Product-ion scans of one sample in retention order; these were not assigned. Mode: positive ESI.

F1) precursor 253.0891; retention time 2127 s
235.199;1.000 211.038;0.789 195.046;0.595 59.068;0.299 217.218;0.252
193.085;0.173 207.220;0.092 123.126;0.065 197.204;0.065 169.082;0.047
151.025;0.043 209.267;0.035 196.144;0.035 165.185;0.034 175.144;0.033
147.168;0.031 137.104;0.029 153.095;0.023 179.162;0.021 183.182;0.021

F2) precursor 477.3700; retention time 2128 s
459.338;1.000 460.314;0.523 432.386;0.393 417.252;0.166 433.251;0.152
431.360;0.145 435.306;0.145 419.407;0.108 441.479;0.105 195.089;0.102
123.096;0.098 403.159;0.098 414.292;0.092 401.167;0.090 341.322;0.088
340.694;0.068 389.273;0.065 449.355;0.055 363.904;0.052 319.397;0.051
283.314;0.047 329.216;0.046 396.259;0.046 418.059;0.045 377.381;0.045
276.258;0.044 197.126;0.043 342.290;0.043 445.298;0.042 367.313;0.042
247.060;0.041 392.162;0.041 211.155;0.040 445.948;0.039 399.257;0.039
293.239;0.039

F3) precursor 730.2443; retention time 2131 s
445.131;1.000 429.082;0.939 371.082;0.696 667.194;0.505 355.062;0.414
281.022;0.155 223.019;0.154 589.515;0.154 297.028;0.138 519.194;0.112
206.989;0.098 651.274;0.057 340.997;0.057 665.883;0.044 314.898;0.037
463.203;0.034 183.979;0.029 267.010;0.023

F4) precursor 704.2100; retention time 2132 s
669.254;1.000 184.029;0.257 447.055;0.254 445.118;0.234 431.165;0.222
429.066;0.201 686.711;0.151 563.475;0.146 653.060;0.137 372.093;0.133
371.071;0.117 223.008;0.114 225.047;0.106 668.025;0.098 519.474;0.097
446.191;0.092 341.169;0.091 355.042;0.086 648.406;0.084 374.360;0.084
373.281;0.078 331.290;0.077 515.373;0.072 647.118;0.069 357.051;0.066
281.060;0.064 642.662;0.063 448.212;0.060 253.249;0.051 364.267;0.050
687.784;0.050 623.498;0.049 286.933;0.048 641.406;0.045 659.568;0.045
407.282;0.040

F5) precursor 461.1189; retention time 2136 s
237.078;1.000 239.077;0.764 341.306;0.760 387.170;0.607 255.119;0.592
313.164;0.425 149.025;0.415 168.094;0.291 251.934;0.288 203.085;0.271
139.885;0.261 99.050;0.258 363.086;0.255 122.834;0.252 174.113;0.244
384.460;0.243

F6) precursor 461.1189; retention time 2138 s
443.316;1.000 429.190;0.545 239.133;0.368 237.064;0.310 416.376;0.245
403.132;0.228 401.149;0.196 405.301;0.193 442.505;0.161 307.127;0.158
155.175;0.148 387.306;0.147 289.328;0.144 303.195;0.127 237.977;0.117
321.234;0.113 269.131;0.105 415.316;0.103 398.273;0.089 371.338;0.087
419.473;0.077 195.046;0.076 141.153;0.071 452.879;0.071 438.940;0.067
163.130;0.065 254.960;0.060 431.917;0.057 313.309;0.057 404.232;0.057
373.422;0.056 385.354;0.049 341.187;0.048 389.329;0.045 397.416;0.044
222.160;0.043

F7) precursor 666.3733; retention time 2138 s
621.309;1.000 509.184;0.358 565.247;0.122 335.177;0.083 453.122;0.083
279.114;0.081 271.206;0.065 433.153;0.060 223.051;0.038 215.142;0.023

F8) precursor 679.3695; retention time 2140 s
661.350;1.000 662.558;0.641 538.427;0.381 619.579;0.337 549.348;0.277
621.469;0.274 634.716;0.246 494.492;0.236 561.158;0.210 623.516;0.191
591.552;0.190 598.605;0.186 581.633;0.183 557.642;0.165 649.568;0.163
475.370;0.156 602.789;0.131 395.251;0.123 594.092;0.121 615.783;0.121
505.655;0.115 616.704;0.109 409.418;0.105 545.550;0.104 592.906;0.104
317.213;0.103 327.251;0.095 618.846;0.093 554.444;0.088 481.217;0.087
364.375;0.087 278.313;0.086 365.362;0.083 277.283;0.081 247.158;0.080
585.835;0.079

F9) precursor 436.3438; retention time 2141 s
391.266;1.000 324.219;0.205 325.101;0.039 418.339;0.027

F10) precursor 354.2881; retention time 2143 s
103.048;1.000 175.077;0.672 337.242;0.371 267.028;0.105 336.350;0.083
309.300;0.036

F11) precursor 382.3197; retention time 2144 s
103.042;1.000 175.038;0.395 364.305;0.265 337.193;0.237 365.228;0.112
322.226;0.061 336.314;0.032 323.372;0.032 119.135;0.028 294.163;0.027
211.181;0.022 284.234;0.020

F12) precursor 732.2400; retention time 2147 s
183.964;1.000 447.114;0.419 431.089;0.347 669.037;0.333 429.142;0.198
445.152;0.191 446.159;0.177 371.114;0.170 373.055;0.147 430.140;0.122
355.049;0.084 372.127;0.077 222.997;0.067 357.092;0.063 715.526;0.060
356.060;0.058 591.605;0.052 225.034;0.051 521.246;0.050 281.014;0.046
714.775;0.046 297.154;0.042 547.523;0.040 713.959;0.037 298.122;0.035
299.123;0.031 281.972;0.031 653.086;0.030 207.067;0.027 590.811;0.027
283.021;0.026 341.062;0.025 341.993;0.023 343.081;0.021 207.910;0.020

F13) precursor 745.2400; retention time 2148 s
727.597;1.000 184.055;0.649 726.747;0.632 685.510;0.622 647.638;0.589
604.584;0.446 728.387;0.393 602.766;0.302 699.397;0.279 703.385;0.241
573.365;0.239 615.540;0.234 545.356;0.225 723.221;0.207 599.515;0.198
683.798;0.195 443.236;0.193 687.533;0.185 605.294;0.177 481.278;0.174
566.511;0.168 658.282;0.162 651.222;0.159 515.266;0.156 387.284;0.154
560.534;0.153 179.024;0.151 489.490;0.146 553.690;0.142 569.585;0.141
425.203;0.139 555.447;0.136 700.671;0.133 478.699;0.133 413.391;0.132
601.412;0.130

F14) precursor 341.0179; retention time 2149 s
323.249;1.000 325.012;0.481 281.312;0.479 326.036;0.394 322.324;0.363
299.277;0.263 267.267;0.255 305.290;0.248 296.270;0.219 324.361;0.189
209.146;0.151 282.870;0.150 253.254;0.142 137.121;0.131 95.107;0.117
239.277;0.100 285.222;0.099 221.259;0.079 215.063;0.075 276.188;0.073
123.125;0.071 223.266;0.068 113.103;0.066 181.171;0.062 263.161;0.060
205.115;0.058 197.060;0.057 298.252;0.055 195.000;0.054 207.205;0.054
200.896;0.051 191.116;0.050 274.260;0.049 268.282;0.048 161.134;0.047
165.104;0.045

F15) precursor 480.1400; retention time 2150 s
435.291;1.000 462.471;0.808 463.338;0.429 151.064;0.309 461.464;0.255
417.339;0.188 420.426;0.156 422.389;0.100 421.457;0.097 436.261;0.060
431.259;0.059 211.191;0.058 437.381;0.055 446.490;0.054 395.108;0.051
424.340;0.051 381.299;0.050 393.267;0.050 339.386;0.048 418.334;0.047
297.364;0.045 350.323;0.045 293.230;0.044 164.085;0.044 377.855;0.043
285.270;0.043 325.230;0.040 372.955;0.039 149.114;0.038 286.208;0.038
184.114;0.035 199.093;0.034 428.456;0.034 399.424;0.034 390.252;0.033
185.161;0.033

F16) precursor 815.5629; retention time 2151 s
631.570;1.000 798.605;0.785 183.970;0.359 644.497;0.154 799.568;0.109
337.249;0.086 675.615;0.079 630.569;0.066 739.493;0.063 716.595;0.046
629.620;0.045 780.472;0.042 462.246;0.039 341.298;0.039 519.471;0.037
766.588;0.034 461.270;0.034 642.479;0.030 457.224;0.027 639.576;0.026
657.579;0.026 735.576;0.025 632.685;0.025 755.377;0.023 753.775;0.023
645.495;0.022 577.486;0.021 678.523;0.021 481.211;0.020

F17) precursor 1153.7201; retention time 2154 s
846.812;1.000 1118.038;0.321 1108.100;0.314 713.681;0.281 1144.308;0.266
1113.135;0.199 844.793;0.199 1111.531;0.191 1136.683;0.176 1089.188;0.146
845.729;0.143 1035.832;0.142 1135.871;0.141 869.535;0.138 1012.692;0.131
833.592;0.124 1095.609;0.111 1091.482;0.110 522.362;0.109 649.321;0.109
521.522;0.107 992.307;0.102 835.704;0.100 819.654;0.100 1096.523;0.099
1122.596;0.096 944.484;0.094 537.026;0.094 1050.688;0.091 469.389;0.086
1023.828;0.086 735.277;0.086 950.645;0.084 711.475;0.079 826.219;0.078
1045.108;0.073

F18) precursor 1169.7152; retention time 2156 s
1152.017;1.000 1092.447;0.950 780.590;0.945 1152.981;0.737 1108.767;0.708
1107.865;0.633 833.968;0.571 1151.008;0.502 825.115;0.486 659.015;0.481
294.105;0.481 945.670;0.477 1026.219;0.433 807.720;0.408 899.529;0.387
633.468;0.387 1006.932;0.377 1109.450;0.370 891.463;0.369 974.505;0.363
572.599;0.343 959.406;0.328 948.542;0.312 1024.232;0.300 1125.761;0.295
969.958;0.286 738.616;0.280 898.768;0.275 1053.790;0.274 728.563;0.274
619.710;0.274 973.339;0.264 1072.839;0.253 1005.637;0.247 1097.767;0.242
451.297;0.235

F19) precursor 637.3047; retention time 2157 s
581.242;1.000 525.179;0.494 393.086;0.230 337.023;0.121 637.303;0.102
469.116;0.077 239.046;0.027 147.117;0.024 295.110;0.022

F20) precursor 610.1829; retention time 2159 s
355.070;1.000 221.084;0.289 285.010;0.279 299.062;0.172 149.045;0.163
281.051;0.150 400.985;0.126 239.095;0.117 415.037;0.092 418.994;0.057
266.999;0.046 344.976;0.044 167.056;0.033 225.044;0.021

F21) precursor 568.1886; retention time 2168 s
523.594;1.000 550.237;0.605 505.485;0.514 551.542;0.366 519.103;0.283
510.500;0.226 481.317;0.208 463.261;0.184 427.309;0.156 487.534;0.126
478.134;0.117 522.756;0.104 445.293;0.091 397.294;0.086 299.199;0.080
396.222;0.078 465.471;0.078 450.744;0.076 515.289;0.075 407.391;0.074
524.489;0.074 477.423;0.072 294.874;0.067 400.376;0.065 532.151;0.064
428.169;0.060 351.319;0.058 179.059;0.056 291.195;0.055 441.296;0.055
421.433;0.054 270.276;0.054 401.171;0.054 368.440;0.054 340.306;0.050
491.685;0.050

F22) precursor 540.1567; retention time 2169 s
523.252;1.000 522.503;0.428 507.141;0.371 495.435;0.369 477.500;0.336
445.176;0.187 521.414;0.125 283.201;0.115 459.508;0.106 284.218;0.105
479.278;0.062 531.795;0.059 480.127;0.057 409.249;0.057 463.724;0.056
524.092;0.052 464.454;0.051 311.360;0.050 476.346;0.050 494.578;0.049
338.375;0.048 419.270;0.045 441.353;0.044 482.286;0.044 505.449;0.043
281.079;0.039 469.244;0.038 278.125;0.038 295.299;0.037 529.343;0.037
322.203;0.035 407.425;0.035 481.402;0.034 454.994;0.034 291.297;0.031
355.322;0.030

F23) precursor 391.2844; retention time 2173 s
279.026;1.000 148.934;0.940 113.098;0.320 166.977;0.189 261.131;0.185
71.033;0.113 373.204;0.071 260.225;0.031 279.689;0.029

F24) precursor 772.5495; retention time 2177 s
183.989;1.000 754.457;0.172 713.657;0.073 631.569;0.053 184.793;0.042
516.327;0.034 587.652;0.031 755.480;0.030 355.363;0.026 674.493;0.026
712.443;0.023 589.658;0.023 691.500;0.021

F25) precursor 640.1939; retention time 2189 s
297.060;1.000 595.095;0.983 281.059;0.823 371.104;0.605 622.255;0.523
355.030;0.463 583.243;0.392 455.374;0.369 577.447;0.362 535.255;0.273
623.340;0.269 584.321;0.244 299.066;0.205 582.486;0.189 503.105;0.145
559.554;0.124 499.443;0.119 372.407;0.117 579.574;0.116 605.439;0.112
576.780;0.111 580.401;0.111 337.278;0.105 562.978;0.098 300.229;0.096
564.414;0.083 604.609;0.077 341.386;0.072 507.321;0.068 527.381;0.067
195.064;0.065 624.106;0.064 596.888;0.063 596.001;0.063 389.346;0.062
445.225;0.060

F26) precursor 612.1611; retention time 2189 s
357.067;1.000 355.070;0.644 356.070;0.347 221.084;0.269 285.009;0.267
149.045;0.254 299.061;0.206 287.006;0.201 301.059;0.155 402.982;0.148
223.080;0.115 417.035;0.113 239.095;0.112 281.051;0.112 283.048;0.110
286.010;0.096 420.993;0.070 282.049;0.059 300.063;0.056 222.085;0.053
241.092;0.050 400.980;0.044 167.055;0.041 100.112;0.040 266.998;0.035
326.964;0.029 346.976;0.029 139.043;0.028 450.422;0.028 273.992;0.026
265.130;0.026 528.762;0.025 547.949;0.025 227.223;0.025 126.122;0.025
402.683;0.025

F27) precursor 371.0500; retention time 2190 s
195.036;1.000 116.968;0.142 329.007;0.115 310.997;0.100 268.950;0.084
371.055;0.057 353.044;0.043 159.015;0.029 192.897;0.023

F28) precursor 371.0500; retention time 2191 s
329.010;1.000 355.088;0.504 259.167;0.410 194.980;0.211 353.112;0.195
241.256;0.130 129.063;0.117 147.065;0.108 311.045;0.089 294.966;0.088
314.221;0.041 268.211;0.039 326.283;0.031 313.160;0.031 325.239;0.031
354.247;0.030 268.985;0.029 329.907;0.027 352.395;0.025 283.211;0.024
287.047;0.024 203.004;0.023

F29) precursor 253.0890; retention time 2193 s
235.112;1.000 210.970;0.812 194.972;0.664 59.087;0.326 217.147;0.200
192.978;0.136 207.178;0.122 197.184;0.107 236.047;0.087 141.079;0.064
175.038;0.058 111.091;0.046 168.985;0.044 125.057;0.043 225.240;0.043
196.082;0.038 109.073;0.037 155.097;0.034 179.054;0.028 183.136;0.028
151.096;0.027 142.988;0.025 191.214;0.025 176.937;0.025 182.178;0.022
209.070;0.022 178.093;0.021 181.066;0.021

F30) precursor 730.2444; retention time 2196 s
184.073;1.000 589.482;0.698 277.216;0.569 151.112;0.133 231.208;0.076
355.068;0.068 241.196;0.058 320.258;0.057 195.004;0.055 351.256;0.055
95.086;0.049 470.376;0.045 171.101;0.043 221.180;0.039 256.268;0.038
685.490;0.037 234.264;0.037 252.220;0.037 132.880;0.034

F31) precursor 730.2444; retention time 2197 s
589.496;1.000 445.074;0.472 429.069;0.333 370.993;0.208 354.971;0.202
667.101;0.172 297.117;0.077 223.090;0.061 281.001;0.059 519.124;0.056
712.497;0.052 184.070;0.052 687.611;0.047 545.460;0.043 463.216;0.034
711.668;0.025 651.305;0.024 671.946;0.024

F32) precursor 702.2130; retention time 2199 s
684.667;1.000 429.102;0.680 685.654;0.635 445.178;0.517 667.228;0.456
644.507;0.422 641.839;0.390 683.638;0.377 371.155;0.335 364.398;0.270
639.646;0.269 626.685;0.239 517.593;0.228 642.592;0.209 621.580;0.205
657.475;0.163 503.366;0.147 640.753;0.140 582.347;0.139 658.377;0.132
628.564;0.129 373.130;0.123 604.589;0.112 297.172;0.111 401.203;0.094
355.205;0.092 565.991;0.090 323.351;0.089 326.107;0.085 175.177;0.081
624.370;0.080 615.449;0.080 450.260;0.080 447.253;0.080 541.292;0.079
157.151;0.079

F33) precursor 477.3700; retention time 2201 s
432.343;1.000 459.434;0.544 460.392;0.214 431.414;0.160 468.805;0.078
414.432;0.076 403.276;0.069 417.307;0.068 441.408;0.065 445.447;0.063
421.229;0.055 341.365;0.054 419.269;0.052 389.345;0.037 287.166;0.037
305.136;0.037 387.160;0.036 405.327;0.036 271.172;0.035 379.391;0.033
434.304;0.032 273.118;0.029 221.207;0.029 371.302;0.028 307.053;0.026
135.096;0.026 329.289;0.026 256.009;0.026 360.747;0.026 420.342;0.026
167.218;0.024 365.306;0.023 377.355;0.023 281.108;0.023 197.068;0.022
122.991;0.022

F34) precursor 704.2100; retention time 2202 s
184.063;1.000 686.562;0.626 685.638;0.426 669.291;0.185 606.137;0.161
563.531;0.158 519.474;0.136 447.234;0.134 574.399;0.131 659.705;0.124
687.597;0.123 661.448;0.114 644.050;0.109 315.269;0.109 526.060;0.106
431.114;0.104 327.182;0.100 422.222;0.095 648.380;0.094 615.560;0.091
668.566;0.088 445.207;0.088 647.684;0.083 357.312;0.082 619.002;0.080
610.599;0.079 515.314;0.078 353.294;0.077 520.726;0.074 415.201;0.073
658.780;0.072 667.630;0.072 660.628;0.071 644.691;0.071 628.451;0.069
444.423;0.068

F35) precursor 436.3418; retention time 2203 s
100.112;1.000 98.984;0.518 149.023;0.332 324.233;0.137 210.951;0.083
251.047;0.073 212.947;0.069 167.002;0.057 90.108;0.050 94.956;0.049
143.907;0.049 387.899;0.047 389.892;0.045 431.355;0.044 295.700;0.044
220.216;0.043 206.918;0.043 106.060;0.040

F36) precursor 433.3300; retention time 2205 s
98.984;1.000 210.950;0.261 149.023;0.234 208.953;0.195 313.274;0.064
212.948;0.039 320.920;0.036 239.000;0.023 167.035;0.022 322.915;0.020

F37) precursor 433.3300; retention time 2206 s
320.928;1.000 293.143;0.932 275.098;0.767 289.112;0.729 127.059;0.636
322.972;0.630 141.064;0.627 307.167;0.587 415.407;0.335 388.275;0.197
377.193;0.150 370.349;0.143 319.017;0.140 148.894;0.139 99.063;0.121
345.025;0.121 210.981;0.116 167.055;0.109 208.985;0.105 416.312;0.102
239.053;0.085 323.911;0.065 375.325;0.059 373.163;0.057 321.931;0.052
343.057;0.047 287.876;0.046 303.175;0.041 424.793;0.039 291.338;0.039
313.308;0.038 320.318;0.037 308.015;0.034 335.311;0.029 269.041;0.027
279.123;0.025

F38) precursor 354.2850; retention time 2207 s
103.063;1.000 175.059;0.677 337.221;0.320 336.341;0.103 267.016;0.069
309.112;0.037

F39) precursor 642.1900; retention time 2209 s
624.500;1.000 597.482;0.792 623.668;0.620 582.536;0.569 373.141;0.558
281.096;0.558 299.164;0.516 579.510;0.510 581.490;0.493 283.116;0.473
537.025;0.370 355.230;0.290 341.332;0.284 625.732;0.270 297.118;0.266
371.245;0.253 578.577;0.239 524.543;0.235 596.419;0.210 356.195;0.208
395.397;0.198 565.232;0.195 584.957;0.190 489.448;0.187 357.127;0.186
281.986;0.183 396.432;0.182 505.213;0.181 301.211;0.179 253.268;0.171
372.086;0.168 385.275;0.145 568.441;0.144 369.333;0.135 377.407;0.135
584.195;0.135

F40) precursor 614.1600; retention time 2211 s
597.013;1.000 357.092;0.224 359.055;0.169 283.133;0.167 358.033;0.156
551.404;0.135 356.098;0.124 299.051;0.110 281.079;0.109 297.120;0.100
373.118;0.091 595.712;0.090 371.162;0.082 569.475;0.081 372.119;0.062
579.638;0.062 556.288;0.060 533.350;0.060 301.120;0.059 550.659;0.059
581.249;0.057 597.900;0.055 568.753;0.055 415.230;0.049 515.352;0.049
355.203;0.047 298.199;0.045 375.172;0.040 519.109;0.038 557.292;0.032
484.254;0.032 300.150;0.032 327.231;0.030 284.026;0.029 341.246;0.027
538.509;0.026

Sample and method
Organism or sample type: Mus musculus
Acquired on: LTQ Orbitrap Velos
Material: lung
Method: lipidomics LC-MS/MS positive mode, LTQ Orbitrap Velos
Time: 4 days
Project: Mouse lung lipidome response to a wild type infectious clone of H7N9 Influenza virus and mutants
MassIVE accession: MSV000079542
